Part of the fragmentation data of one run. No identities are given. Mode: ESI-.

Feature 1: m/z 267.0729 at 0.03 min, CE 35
68.9944 44
94.0783 30
112.9840 69
126.9038 100
182.8399 35
229.9889 38

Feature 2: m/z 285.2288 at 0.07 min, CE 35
70.0227 53
73.9416 67
93.0082 100
183.2020 72
202.9097 67

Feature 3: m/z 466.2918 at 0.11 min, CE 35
84.2278 40
91.4831 100
95.9056 41
122.3266 42
154.7011 42
202.8444 46
344.6169 48

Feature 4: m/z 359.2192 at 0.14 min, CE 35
68.9941 63
112.9840 100
118.8592 46
228.9920 44

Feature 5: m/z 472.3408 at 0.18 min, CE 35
57.0789 49
66.0175 58
66.9405 56
112.9843 100
130.9480 58
413.5094 69
452.1300 67

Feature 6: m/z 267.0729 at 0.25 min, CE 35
65.9713 18
68.9945 26
111.0319 19
112.9842 50
126.9040 100

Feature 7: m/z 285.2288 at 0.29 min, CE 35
61.9409 48
65.0131 60
66.8997 63
67.9534 49
93.0079 100
112.9845 96
138.1021 70
263.9287 69

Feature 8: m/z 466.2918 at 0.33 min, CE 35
61.0414 68
175.8792 78
243.7384 82
268.2396 73
333.8893 85
362.3425 100
436.9330 89

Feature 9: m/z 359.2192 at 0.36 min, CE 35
68.9944 46
112.9845 100
171.0027 30
190.1078 29
242.7715 35

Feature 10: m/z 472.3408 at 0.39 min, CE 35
59.9123 44
69.9327 42
112.9843 100
115.8544 45
136.8330 46
187.0288 51
245.8354 45
340.8645 58

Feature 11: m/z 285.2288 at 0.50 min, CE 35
68.9941 8
72.0078 3
78.9578 6
88.0391 9
89.0231 81
90.0264 4
92.9267 79
94.9237 58
104.9525 3
112.9843 22
124.0062 100
126.1495 3
131.0815 23
135.0303 12
148.0424 4
148.9796 15
150.0410 6
154.0110 13
166.0182 5
168.0268 15
173.0906 4
173.1042 8
200.1753 5
211.9698 5
213.1603 3
225.9860 4
227.1395 3

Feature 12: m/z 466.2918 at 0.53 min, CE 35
68.9942 4
78.9576 5
79.9560 3
89.0230 20
92.9267 15
94.9237 10
96.9205 2
96.9681 2
102.9557 9
108.9008 3
112.9844 16
124.0062 100
135.0301 5
145.0608 5
146.9821 9
157.0117 3
168.0270 7
184.0003 2
268.1517 2
281.1940 2

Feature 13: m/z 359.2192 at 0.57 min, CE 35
68.9943 17
73.0391 5
78.9577 14
87.0075 4
87.0549 4
88.0388 3
89.0230 65
92.9266 17
94.9237 29
95.9109 3
96.9681 4
102.9554 5
112.9843 29
113.9274 5
124.0062 100
128.0337 6
135.0297 6
137.0343 8
146.9817 13
148.9793 7
168.0273 24
210.0160 4

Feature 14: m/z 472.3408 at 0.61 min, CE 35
54.0253 5
68.9943 46
78.9576 20
89.0231 32
92.9265 12
96.9680 12
112.9844 100
124.0061 47
128.9583 8
135.0298 9
146.0448 8
168.0272 15
188.2253 7
236.0157 9

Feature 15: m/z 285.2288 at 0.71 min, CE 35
65.0132 30
78.9577 41
89.0228 33
104.0340 32
112.9845 73
124.0066 100
131.0817 39
165.0319 30
167.8049 28
173.0267 31
213.8580 34
223.2063 76
267.1964 35

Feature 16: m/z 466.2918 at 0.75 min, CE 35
62.9515 6
78.9579 9
112.9841 19
124.0062 100
158.2043 10
391.1005 9
460.2051 10

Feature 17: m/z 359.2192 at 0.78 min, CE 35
51.7795 13
64.0530 17
68.9943 34
80.7932 16
83.3027 18
89.2748 19
91.4845 50
108.7677 18
112.9841 100
126.2854 17
160.7450 15

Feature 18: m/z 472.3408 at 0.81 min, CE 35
54.9031 21
54.9136 19
68.9943 62
102.9340 23
112.9841 100
149.1448 28

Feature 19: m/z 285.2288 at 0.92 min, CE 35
68.9943 15
74.0233 100
112.9847 23
124.0064 22

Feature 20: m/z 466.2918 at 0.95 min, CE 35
124.0063 100
174.8676 7
241.2165 37
407.1490 8
451.0255 10

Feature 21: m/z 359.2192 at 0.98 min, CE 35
68.9944 100
88.9643 36
112.9843 86
228.0089 37
273.2254 56
284.9231 35

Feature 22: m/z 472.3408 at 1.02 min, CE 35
64.0364 43
68.9944 59
101.8989 52
112.9846 100
275.9220 51
408.4374 61

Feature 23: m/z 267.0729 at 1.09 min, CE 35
68.9943 84
94.9373 42
96.9585 55
135.0300 100
142.8983 45
146.8565 41

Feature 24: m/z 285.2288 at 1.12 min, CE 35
65.0129 100
139.1641 70
140.1644 81
266.2220 87

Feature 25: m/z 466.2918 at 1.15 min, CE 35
51.9346 28
57.9400 28
61.9867 30
78.9579 42
80.9634 36
124.0069 100
180.2154 36
255.2339 95
261.9970 39
370.3121 37
433.4727 38

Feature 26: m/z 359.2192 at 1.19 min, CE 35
68.9942 32
76.0212 100
112.9841 33
160.0159 29
236.7604 20

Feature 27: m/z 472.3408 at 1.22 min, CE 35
53.6241 37
54.6965 35
54.6993 40
58.4301 40
59.1143 37
82.1353 52
82.1589 44
89.6341 42
91.4822 100
91.4880 99
95.4491 54
111.1209 54
112.9848 58
187.5798 48
205.7265 44
224.9698 42
377.5839 49

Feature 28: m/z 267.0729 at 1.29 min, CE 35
68.9943 34
96.9588 100
98.9546 41
112.9841 33
135.0296 39

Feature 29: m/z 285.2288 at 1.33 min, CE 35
51.0141 59
65.0134 89
68.9943 78
84.9554 70
90.9428 64
93.9920 72
123.8473 82
148.8786 84
206.0639 88
249.0259 100

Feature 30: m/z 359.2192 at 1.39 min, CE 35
68.9941 85
80.9618 68
100.0363 74
112.9839 100

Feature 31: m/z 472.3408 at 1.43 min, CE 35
112.9842 8
120.0111 8
181.8422 6
283.2643 100

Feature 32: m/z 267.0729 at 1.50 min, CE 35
65.0130 18
74.8766 12
86.0102 13
96.9587 100
98.9544 37
110.8863 13
112.9841 31
118.9573 13
203.8487 15

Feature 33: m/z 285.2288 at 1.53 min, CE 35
59.0124 97
65.0128 5
68.9943 7
71.0122 5
74.0233 20
77.8930 5
94.9683 4
100.9679 5
112.9843 6
205.0189 6
223.2065 10
239.2380 100
249.0242 20

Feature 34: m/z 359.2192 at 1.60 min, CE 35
61.9866 32
68.9942 44
76.0212 60
97.0283 30
112.9843 67
162.8923 100
204.9034 46
288.3333 44
305.7009 39

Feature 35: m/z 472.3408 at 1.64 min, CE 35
71.0125 64
72.9917 8
81.9689 3
83.0487 5
89.0232 3
99.0076 6
115.0026 16
115.0196 4
116.0384 5
117.0353 45
160.8920 3
255.2333 100
256.2368 46
281.2486 10
283.2662 5
413.3173 3

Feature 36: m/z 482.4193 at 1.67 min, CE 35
78.9577 13
140.0107 8
196.0372 12
197.0410 5
198.0411 3
283.2646 53
284.2680 100
285.2710 64
286.2729 3

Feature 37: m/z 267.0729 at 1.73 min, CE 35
57.9260 17
61.9869 23
68.9943 22
82.9973 16
85.9548 15
96.9588 100
98.9545 52
110.0079 16
112.9844 51
209.8466 17
219.7688 17

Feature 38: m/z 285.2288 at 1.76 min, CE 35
68.9942 21
78.0106 17
112.9843 37
132.0450 17
205.0157 22
223.2047 17
231.7825 23
239.2388 100
241.9170 20
249.0250 45

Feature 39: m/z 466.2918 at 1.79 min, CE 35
78.9576 100
80.9618 4
122.0000 3
124.0062 5
140.0107 43
141.0135 4
142.0148 2
152.9952 7
196.0374 55
197.0411 19
198.0418 7
267.2698 8
268.2732 32
269.2492 3
269.2762 5
404.2660 2
449.3642 2

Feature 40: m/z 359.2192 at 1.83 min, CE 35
68.9939 41
112.9841 100
133.0401 45
151.9847 38
164.0986 42
229.9291 40
238.8604 44

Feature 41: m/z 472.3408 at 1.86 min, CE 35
71.0124 67
89.8682 51
112.9843 100
179.0669 55

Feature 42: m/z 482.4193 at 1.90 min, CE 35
78.9576 28
112.9840 12
133.8410 13
140.0108 30
196.0380 13
255.9541 12
262.9572 10
283.2658 67
284.2686 100
285.2711 64
303.3660 11
469.5241 13

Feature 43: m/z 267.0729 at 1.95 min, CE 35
65.0130 58
68.0291 56
68.9944 68
80.9165 47
89.0988 51
101.9735 53
112.9842 100

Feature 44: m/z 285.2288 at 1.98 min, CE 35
50.6980 28
91.4851 100
98.1974 35
112.9851 43
118.4209 43
171.3275 39
174.7713 39
249.0271 52

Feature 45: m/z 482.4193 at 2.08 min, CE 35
78.9575 67
140.0106 84
198.7744 32
240.7471 33
283.2636 73
284.2682 100
285.2701 57
329.0504 36

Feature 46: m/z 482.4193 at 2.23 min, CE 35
78.9577 80
91.0038 47
95.0696 53
140.0110 100
182.8162 46
284.2691 73
293.3524 51
353.9788 59
386.4717 61

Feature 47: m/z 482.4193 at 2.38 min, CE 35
64.8838 42
78.9574 68
79.9560 88
96.1295 51
119.8647 58
140.0107 88
176.7869 39
181.0912 52
215.0002 100
216.0042 58
284.2667 77
321.7590 52
362.8287 58

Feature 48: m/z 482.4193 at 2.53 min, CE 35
61.9304 41
78.9577 100
99.0386 49
140.0110 65
235.0632 51
269.9787 53
290.6888 62

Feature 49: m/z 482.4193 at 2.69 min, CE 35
70.9416 45
116.0577 52
140.0110 100
243.7459 52
375.7940 59

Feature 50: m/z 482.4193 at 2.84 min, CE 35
60.0883 76
105.0200 95
143.0727 95
165.0211 94
308.7178 100
335.1947 94

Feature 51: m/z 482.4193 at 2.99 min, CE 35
50.0254 51
75.9907 58
78.9574 59
140.0105 100
282.3306 62
371.1465 70
394.3062 68

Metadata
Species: Homo sapiens
MS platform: Thermo LTQ XL
Study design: Lipidomic profiling of lung tissue from non-small cell lung cancer patients (adenocarcinoma and squamous cell carcinoma) to find discriminant lipids. Tumor tissue was compared with paired adjacent and distant normal tissue, with discovery and validation sets.
This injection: material: lung tissue; chromatography: Reversed phase; ACQUITY UPLC BEH C18 (50 x 2.1mm,1.7um)
Project: Tissue Lipidomic Profiling for Detection of Non-Small Cell Lung Cancer
